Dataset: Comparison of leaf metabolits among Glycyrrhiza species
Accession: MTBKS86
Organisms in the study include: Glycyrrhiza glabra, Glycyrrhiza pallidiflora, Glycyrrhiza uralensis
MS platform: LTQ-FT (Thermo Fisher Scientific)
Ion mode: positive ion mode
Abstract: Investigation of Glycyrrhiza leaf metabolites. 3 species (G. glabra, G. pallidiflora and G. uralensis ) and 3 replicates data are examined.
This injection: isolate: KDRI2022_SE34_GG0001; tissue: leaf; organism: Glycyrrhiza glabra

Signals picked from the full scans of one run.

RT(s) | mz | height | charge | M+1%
2109 | 652.224 | 3.3e4 | - | -
2109 | 1044.453 | 3.0e4 | - | -
2111 | 422.127 | 6.3e4 | - | -
2111 | 465.103 | 5.1e4 | 1 | 35
2111 | 419.098 | 4.8e4 | - | -
2111 | 291.601 | 4.3e4 | - | -
2111 | 1056.358 | 4.3e4 | - | -
2111 | 778.294 | 4.1e4 | - | -
2111 | 1012.454 | 3.1e4 | - | -
2111 | 553.145 | 2.6e4 | - | -
2113 | 583.180 | 1.3e5 | 1 | 17
2113 | 531.171 | 1.1e5 | 1 | 31
2113 | 583.194 | 8.9e4 | - | -
2113 | 565.119 | 8.1e4 | - | -
2113 | 605.185 | 7.6e4 | 1 | 33
2113 | 548.178 | 5.9e4 | - | -
2113 | 513.161 | 5.2e4 | - | -
2113 | 309.998 | 4.8e4 | - | -
2113 | 553.133 | 3.6e4 | - | -
2113 | 975.518 | 3.5e4 | - | -
2113 | 291.595 | 3.5e4 | - | -
2114 | 503.119 | 3.0e4 | - | -
2116 | 565.322 | 1.2e5 | 1 | 29
2116 | 753.262 | 5.8e4 | - | -
2116 | 547.312 | 4.9e4 | - | -
2116 | 587.281 | 4.7e4 | 1 | 22
2116 | 529.301 | 4.4e4 | 1 | 33
2116 | 634.244 | 2.6e4 | - | -
2118 | 465.137 | 6.1e4 | - | -
2118 | 460.182 | 5.9e4 | - | -
2118 | 1091.566 | 4.0e4 | 1 | 61
2118 | 449.108 | 3.1e4 | - | -
2118 | 582.326 | 2.6e4 | - | -
2120 | 1323.623 | 8.8e4 | 1 | 64
2120 | 380.032 | 7.9e4 | - | -
2120 | 439.230 | 3.9e4 | - | -
2120 | 465.103 | 3.8e4 | - | -
2121 | 676.218 | 9.3e4 | 1 | 59
2121 | 1060.476 | 9.3e4 | 1 | 43
2121 | 707.204 | 9.3e4 | 1 | 30
2121 | 459.208 | 7.0e4 | - | -
2121 | 519.096 | 5.5e4 | - | -
2121 | 973.502 | 5.4e4 | - | -
2121 | 459.217 | 4.5e4 | - | -
2121 | 674.202 | 4.0e4 | - | -
2121 | 1019.304 | 3.7e4 | 1 | 58
2121 | 825.283 | 3.2e4 | - | -
2121 | 1088.421 | 3.2e4 | - | -
2123 | 593.223 | 1.4e5 | 1 | 35
2123 | 556.260 | 1.3e5 | - | -
2123 | 440.249 | 1.1e5 | 1 | 16
2123 | 575.213 | 8.7e4 | 1 | 27
2123 | 561.216 | 7.9e4 | - | -
2123 | 1004.362 | 6.7e4 | 1 | 48
2123 | 476.250 | 6.1e4 | - | -
2123 | 535.109 | 5.2e4 | - | -
2123 | 904.347 | 4.7e4 | - | -
2123 | 1009.318 | 4.5e4 | - | -
2123 | 445.205 | 4.5e4 | - | -
2123 | 434.275 | 3.8e4 | - | -
2123 | 987.337 | 3.5e4 | - | -
2123 | 275.052 | 2.8e4 | - | -
2125 | 742.293 | 1.3e5 | 1 | 28
2125 | 563.213 | 9.8e4 | - | -
2125 | 615.205 | 8.9e4 | - | -
2125 | 975.519 | 8.3e4 | 1 | 59
2125 | 308.001 | 7.8e4 | - | -
2125 | 725.266 | 5.1e4 | - | -
2125 | 447.092 | 4.6e4 | - | -
2125 | 610.225 | 4.0e4 | - | -
2125 | 537.124 | 3.7e4 | - | -
2125 | 1177.566 | 3.2e4 | - | -
2125 | 589.192 | 2.7e4 | - | -
2125 | 610.240 | 2.6e4 | - | -
2125 | 742.256 | 2.5e4 | - | -
2126 | 580.239 | 9.1e4 | 1 | 38
2126 | 1028.450 | 5.4e4 | 1 | 44
2126 | 665.244 | 5.3e4 | - | -
2126 | 309.998 | 5.2e4 | - | -
2126 | 837.246 | 4.3e4 | - | -
2126 | 795.132 | 2.7e4 | - | -
2128 | 545.202 | 7.8e4 | - | -
2128 | 524.108 | 7.0e4 | - | -
2128 | 999.299 | 5.4e4 | 1 | 43
2130 | 465.219 | 1.1e5 | - | -
2130 | 285.170 | 1.1e5 | - | -
2130 | 465.228 | 9.0e4 | - | -
2130 | 1016.326 | 6.9e4 | 1 | 49
2130 | 380.032 | 6.0e4 | - | -
2130 | 241.130 | 5.8e4 | - | -
2130 | 630.190 | 4.9e4 | - | -
2130 | 241.126 | 4.8e4 | - | -
2130 | 739.280 | 4.5e4 | - | -
2130 | 447.209 | 4.3e4 | - | -
2130 | 243.608 | 4.0e4 | - | -
2130 | 1118.724 | 3.1e4 | - | -
2130 | 285.164 | 2.9e4 | - | -
2131 | 991.474 | 8.6e4 | - | -
2131 | 795.146 | 7.1e4 | - | -
2131 | 261.146 | 4.9e4 | - | -
2131 | 1031.245 | 3.5e4 | - | -
2133 | 527.228 | 1.4e5 | 1 | 17
2133 | 522.284 | 1.3e5 | - | -
2133 | 505.265 | 1.1e5 | 1 | 35
2133 | 749.230 | 8.2e4 | 1 | 29
2133 | 263.623 | 6.1e4 | - | -
2133 | 270.097 | 5.0e4 | - | -
2133 | 1047.339 | 4.9e4 | - | -
2133 | 779.180 | 4.6e4 | 1 | 60
2133 | 774.355 | 4.5e4 | - | -
2133 | 263.618 | 4.4e4 | - | -
2133 | 543.081 | 4.3e4 | - | -
2133 | 261.141 | 4.0e4 | - | -
2133 | 487.254 | 3.5e4 | - | -
2133 | 524.609 | 2.9e4 | - | -
2133 | 749.193 | 2.6e4 | - | -
2135 | 436.218 | 1.2e5 | 1 | 21
2135 | 419.192 | 1.1e5 | - | -
2135 | 419.264 | 7.8e4 | - | -
2135 | 634.243 | 7.8e4 | - | -
2135 | 571.106 | 7.1e4 | - | -
2135 | 1251.639 | 6.8e4 | 1 | 48
2135 | 1047.209 | 5.3e4 | - | -
2135 | 363.180 | 4.2e4 | - | -
2135 | 385.162 | 3.8e4 | - | -
2135 | 380.207 | 3.5e4 | - | -
2135 | 274.557 | 2.9e4 | - | -
2137 | 632.228 | 7.6e4 | - | -
2137 | 861.319 | 5.5e4 | - | -
2137 | 481.204 | 4.4e4 | - | -
2137 | 519.187 | 3.7e4 | - | -
2137 | 441.160 | 3.3e4 | - | -
2138 | 605.281 | 1.2e5 | - | -
2138 | 896.357 | 6.5e4 | 1 | 51
2138 | 476.249 | 6.0e4 | - | -
2138 | 1060.476 | 5.5e4 | - | -
2138 | 645.246 | 4.2e4 | - | -
2138 | 666.334 | 3.5e4 | - | -
2138 | 442.265 | 2.9e4 | - | -
2138 | 640.290 | 2.7e4 | - | -
2138 | 433.113 | 2.7e4 | - | -
2140 | 664.254 | 5.8e4 | - | -
2140 | 623.292 | 4.7e4 | - | -
2140 | 459.209 | 2.8e4 | - | -
2140 | 1112.544 | 2.7e4 | - | -
2141 | 517.171 | 5.2e4 | - | -
2142 | 1085.299 | 3.6e4 | - | -
2142 | 517.265 | 2.9e4 | - | -
2142 | 901.297 | 2.6e4 | - | -
2144 | 648.223 | 1.3e5 | 1 | 30
2144 | 560.234 | 4.1e4 | 1 | 49
2144 | 1237.622 | 2.8e4 | - | -
2144 | 520.276 | 2.7e4 | - | -
2145 | 833.249 | 1.0e5 | - | -
2145 | 635.219 | 8.4e4 | - | -
2145 | 836.256 | 7.3e4 | - | -
2145 | 478.229 | 4.8e4 | - | -
2145 | 828.247 | 4.1e4 | - | -
2145 | 309.998 | 4.0e4 | - | -
2145 | 842.310 | 3.5e4 | - | -
2145 | 533.129 | 3.1e4 | - | -
2147 | 563.213 | 1.1e5 | - | -
2147 | 742.293 | 1.0e5 | 1 | 31
2147 | 725.266 | 9.2e4 | - | -
2147 | 747.248 | 5.3e4 | - | -
2147 | 828.276 | 4.9e4 | - | -
2147 | 811.223 | 4.2e4 | - | -
2147 | 840.366 | 4.1e4 | 1 | 54
2147 | 811.251 | 4.1e4 | - | -
2147 | 823.340 | 3.5e4 | - | -
2147 | 825.282 | 2.8e4 | - | -
2149 | 417.118 | 1.3e5 | - | -
2149 | 487.215 | 1.3e5 | - | -
2149 | 482.260 | 1.1e5 | 1 | 27
2149 | 377.042 | 4.8e4 | - | -
2149 | 987.336 | 4.5e4 | - | -
2149 | 1004.363 | 4.4e4 | - | -
2149 | 812.299 | 3.7e4 | - | -
2150 | 598.344 | 7.6e4 | - | -
2150 | 380.032 | 7.1e4 | - | -
2150 | 603.299 | 6.9e4 | - | -
2150 | 334.602 | 6.8e4 | 2 | 48
2150 | 521.129 | 4.7e4 | - | -
2150 | 581.317 | 4.2e4 | - | -
2150 | 1337.639 | 3.5e4 | - | -
2150 | 633.182 | 2.9e4 | - | -
2152 | 751.246 | 1.3e5 | 1 | 47
2152 | 670.196 | 1.2e5 | - | -
2152 | 1337.399 | 1.1e5 | 1 | 69
2152 | 589.192 | 8.0e4 | 1 | 29
2152 | 691.154 | 6.3e4 | 1 | 35
2152 | 691.173 | 5.3e4 | 1 | 40
2152 | 334.599 | 4.4e4 | - | -
2152 | 335.095 | 3.6e4 | - | -
2152 | 334.605 | 3.6e4 | 2 | 46
2152 | 751.233 | 3.5e4 | - | -
2152 | 751.208 | 3.5e4 | - | -
2152 | 611.364 | 3.3e4 | - | -
2153 | 458.202 | 4.4e4 | - | -
2155 | 753.262 | 6.0e4 | - | -
2155 | 463.158 | 5.4e4 | - | -
2155 | 235.179 | 5.3e4 | - | -
2155 | 549.104 | 4.4e4 | - | -
2155 | 433.100 | 3.2e4 | - | -
2157 | 642.261 | 5.1e4 | - | -
2157 | 647.216 | 4.7e4 | - | -
2157 | 676.254 | 2.7e4 | - | -
2157 | 433.108 | 2.7e4 | - | -
2158 | 635.236 | 7.6e4 | 1 | 53
2158 | 835.214 | 3.1e4 | 1 | 40
2158 | 317.122 | 3.1e4 | - | -
2158 | 317.623 | 2.7e4 | - | -
2160 | 835.231 | 1.2e5 | 1 | 43
2160 | 735.250 | 1.1e5 | 1 | 34
2160 | 1058.409 | 7.0e4 | - | -
2160 | 897.304 | 6.7e4 | 1 | 41
2160 | 1041.383 | 4.6e4 | - | -
2160 | 648.223 | 3.3e4 | - | -
2160 | 660.223 | 2.6e4 | - | -
2160 | 835.184 | 2.6e4 | - | -
2161 | 413.178 | 7.7e4 | - | -
2161 | 408.223 | 6.0e4 | - | -
2161 | 1119.560 | 5.1e4 | - | -
2161 | 377.042 | 3.4e4 | 1 | 31
2161 | 475.197 | 3.0e4 | - | -
2161 | 752.335 | 2.8e4 | - | -
2163 | 510.191 | 9.8e4 | 2 | 72
2163 | 821.251 | 5.7e4 | - | -
2165 | 926.310 | 9.0e4 | 1 | 28
2165 | 926.345 | 6.9e4 | - | -
2165 | 632.228 | 5.5e4 | - | -
2165 | 909.286 | 5.1e4 | - | -
2165 | 931.300 | 4.8e4 | - | -
2165 | 931.266 | 4.5e4 | - | -
2165 | 891.277 | 4.2e4 | 1 | 41
2165 | 643.275 | 3.6e4 | - | -
2165 | 909.320 | 3.3e4 | 1 | 47
2165 | 611.304 | 3.0e4 | - | -
2167 | 833.249 | 1.3e5 | - | -
2167 | 768.272 | 9.8e4 | - | -
2167 | 773.227 | 7.0e4 | - | -
2167 | 828.276 | 6.4e4 | - | -
2167 | 811.251 | 5.7e4 | - | -
2167 | 811.223 | 5.6e4 | - | -
2167 | 828.248 | 4.9e4 | - | -
2167 | 589.192 | 4.9e4 | - | -
2167 | 897.284 | 4.1e4 | 1 | 45
2170 | 983.304 | 1.4e5 | 1 | 53
2170 | 487.158 | 1.3e5 | 1 | 19
2170 | 972.409 | 6.4e4 | - | -
2170 | 465.176 | 5.1e4 | - | -
2170 | 751.209 | 4.8e4 | 1 | 27
2170 | 1249.624 | 4.3e4 | 1 | 43
2170 | 482.187 | 3.1e4 | - | -
2171 | 718.301 | 1.1e5 | - | -
2171 | 631.203 | 9.7e4 | - | -
2171 | 471.220 | 8.3e4 | - | -
2171 | 1135.555 | 8.2e4 | 1 | 68
2171 | 466.265 | 7.9e4 | - | -
2171 | 309.998 | 6.1e4 | - | -
2171 | 631.275 | 4.9e4 | - | -
2171 | 837.199 | 3.8e4 | 1 | 30
2171 | 379.039 | 3.6e4 | - | -
2173 | 879.330 | 1.2e5 | 1 | 51
2173 | 1063.365 | 8.5e4 | 1 | 61
2173 | 308.001 | 6.2e4 | - | -
2173 | 1191.581 | 4.9e4 | 1 | 57
2173 | 378.025 | 4.7e4 | 1 | 19
2173 | 553.192 | 4.3e4 | - | -
2173 | 973.502 | 3.9e4 | - | -
2173 | 896.357 | 3.5e4 | - | -
2173 | 378.032 | 3.4e4 | - | -
2173 | 587.177 | 3.0e4 | - | -
2173 | 1058.333 | 2.6e4 | - | -
2174 | 487.248 | 6.5e4 | - | -
2174 | 593.223 | 3.3e4 | - | -
2176 | 487.238 | 1.2e5 | 1 | 22
2176 | 263.623 | 8.1e4 | - | -
2176 | 505.247 | 7.4e4 | - | -
2176 | 505.258 | 6.1e4 | - | -
2176 | 355.117 | 5.0e4 | - | -
2176 | 261.146 | 4.4e4 | - | -
2176 | 243.627 | 3.4e4 | - | -
2176 | 469.243 | 3.3e4 | - | -
2176 | 837.229 | 3.2e4 | 1 | 36
2176 | 252.632 | 2.7e4 | - | -
2176 | 610.250 | 2.6e4 | - | -
2178 | 522.284 | 1.3e5 | 1 | 16
2178 | 263.618 | 6.8e4 | - | -
2178 | 477.233 | 5.4e4 | - | -
2178 | 263.626 | 3.6e4 | - | -
2178 | 417.118 | 2.8e4 | - | -
2178 | 469.354 | 2.7e4 | - | -
2178 | 1113.540 | 2.5e4 | - | -
2178 | 252.628 | 2.5e4 | - | -
2179 | 823.267 | 6.9e4 | 1 | 34
2179 | 525.231 | 6.5e4 | - | -
2179 | 859.395 | 3.5e4 | - | -
2179 | 261.147 | 2.7e4 | - | -
2181 | 700.291 | 6.2e4 | 1 | 54
2182 | 662.209 | 1.1e5 | 1 | 29
2182 | 377.607 | 6.9e4 | 2 | 46
2182 | 772.231 | 6.7e4 | - | -
2182 | 251.730 | 6.2e4 | 3 | 38
2182 | 774.179 | 6.0e4 | 2 | 73
2182 | 377.585 | 5.9e4 | 2 | 35
2182 | 251.739 | 4.9e4 | - | -
2182 | 377.611 | 3.2e4 | - | -
2182 | 603.172 | 3.1e4 | - | -
2182 | 251.727 | 2.8e4 | 3 | 32
2182 | 236.184 | 2.8e4 | - | -
2182 | 756.241 | 2.6e4 | - | -
2184 | 755.138 | 8.3e4 | 1 | 41
2184 | 690.234 | 7.0e4 | 1 | 46
2184 | 777.145 | 6.2e4 | 1 | 38
2184 | 377.587 | 4.4e4 | 2 | 47
2184 | 1144.409 | 3.8e4 | 1 | 65
2184 | 251.732 | 3.4e4 | 3 | 69
2184 | 585.161 | 2.9e4 | - | -
2184 | 1127.384 | 2.7e4 | - | -
2184 | 331.121 | 2.6e4 | - | -
2186 | 377.593 | 1.3e5 | 2 | 55
2186 | 756.309 | 1.0e5 | - | -
2186 | 377.599 | 9.6e4 | 2 | 75
2186 | 577.228 | 7.8e4 | - | -
2186 | 520.276 | 3.8e4 | - | -
2186 | 737.194 | 3.6e4 | - | -
2186 | 777.172 | 3.4e4 | - | -
2186 | 634.216 | 3.0e4 | - | -
2187 | 773.226 | 4.2e4 | 1 | 52
2189 | 751.246 | 1.1e5 | 1 | 39
2189 | 768.273 | 9.6e4 | 1 | 46
2189 | 380.032 | 7.7e4 | 1 | 23
2189 | 1089.550 | 3.7e4 | - | -
2189 | 397.147 | 3.3e4 | - | -
2189 | 751.208 | 3.0e4 | - | -
2189 | 589.192 | 2.6e4 | - | -
2191 | 527.228 | 9.7e4 | 1 | 25
2191 | 487.238 | 7.3e4 | - | -
2191 | 505.248 | 6.5e4 | 1 | 26
2191 | 837.200 | 5.9e4 | 1 | 33
2191 | 859.228 | 5.8e4 | - | -
2191 | 523.295 | 5.0e4 | - | -
2191 | 837.229 | 4.2e4 | - | -
2191 | 263.623 | 3.6e4 | - | -
2191 | 783.337 | 3.5e4 | - | -
2191 | 263.618 | 2.7e4 | - | -
2193 | 605.187 | 7.3e4 | 1 | 40
2193 | 505.258 | 4.4e4 | 1 | 26
2193 | 611.304 | 4.1e4 | - | -
2193 | 487.248 | 3.8e4 | - | -
2193 | 571.312 | 3.7e4 | - | -
2193 | 441.173 | 2.8e4 | - | -
2195 | 561.124 | 8.6e4 | - | -
2195 | 784.267 | 3.5e4 | - | -
2195 | 789.222 | 2.9e4 | - | -
2197 | 419.134 | 7.7e4 | - | -
2198 | 733.235 | 9.2e4 | 1 | 40
2198 | 577.228 | 9.2e4 | 1 | 31
2198 | 761.264 | 9.1e4 | - | -
2198 | 739.282 | 4.3e4 | - | -
2198 | 553.096 | 4.2e4 | - | -
2198 | 756.271 | 3.3e4 | - | -
2200 | 973.440 | 1.4e5 | 1 | 49
2200 | 973.478 | 1.1e5 | 1 | 51
2200 | 756.295 | 3.5e4 | 1 | 34
2203 | 819.236 | 6.4e4 | - | -
2203 | 995.484 | 5.6e4 | 1 | 72
2203 | 1075.570 | 3.8e4 | - | -
2203 | 455.189 | 3.6e4 | - | -
2206 | 859.229 | 5.9e4 | 1 | 34
2206 | 503.119 | 3.9e4 | - | -
2206 | 854.224 | 2.9e4 | - | -
2206 | 469.354 | 2.7e4 | 1 | 47
2207 | 854.273 | 1.3e5 | 1 | 52
2207 | 875.391 | 7.5e4 | 1 | 45
2207 | 380.032 | 7.3e4 | - | -
2207 | 547.125 | 6.8e4 | 1 | 22
2207 | 870.434 | 6.7e4 | - | -
2207 | 732.281 | 5.6e4 | 1 | 53
2207 | 571.181 | 5.1e4 | - | -
2207 | 837.229 | 3.8e4 | 1 | 29
2207 | 837.200 | 3.8e4 | 1 | 39
2207 | 870.268 | 3.5e4 | - | -
2207 | 835.398 | 3.1e4 | - | -
2208 | 837.247 | 1.4e5 | 1 | 40
2208 | 842.291 | 1.4e5 | 1 | 33
2208 | 853.242 | 1.0e5 | 1 | 53
2208 | 847.217 | 7.4e4 | 1 | 38
2208 | 259.069 | 4.8e4 | - | -
2208 | 421.155 | 4.7e4 | 2 | 27
2208 | 987.481 | 4.6e4 | 1 | 47
2208 | 907.416 | 4.1e4 | 1 | 37
2208 | 732.304 | 4.0e4 | 1 | 73
2208 | 412.628 | 2.7e4 | - | -
2210 | 539.116 | 1.4e5 | 1 | 41
2210 | 825.237 | 1.3e5 | 1 | 30
2210 | 825.266 | 1.1e5 | 1 | 32
2210 | 847.247 | 8.9e4 | 1 | 34
2210 | 258.567 | 7.4e4 | 2 | 49
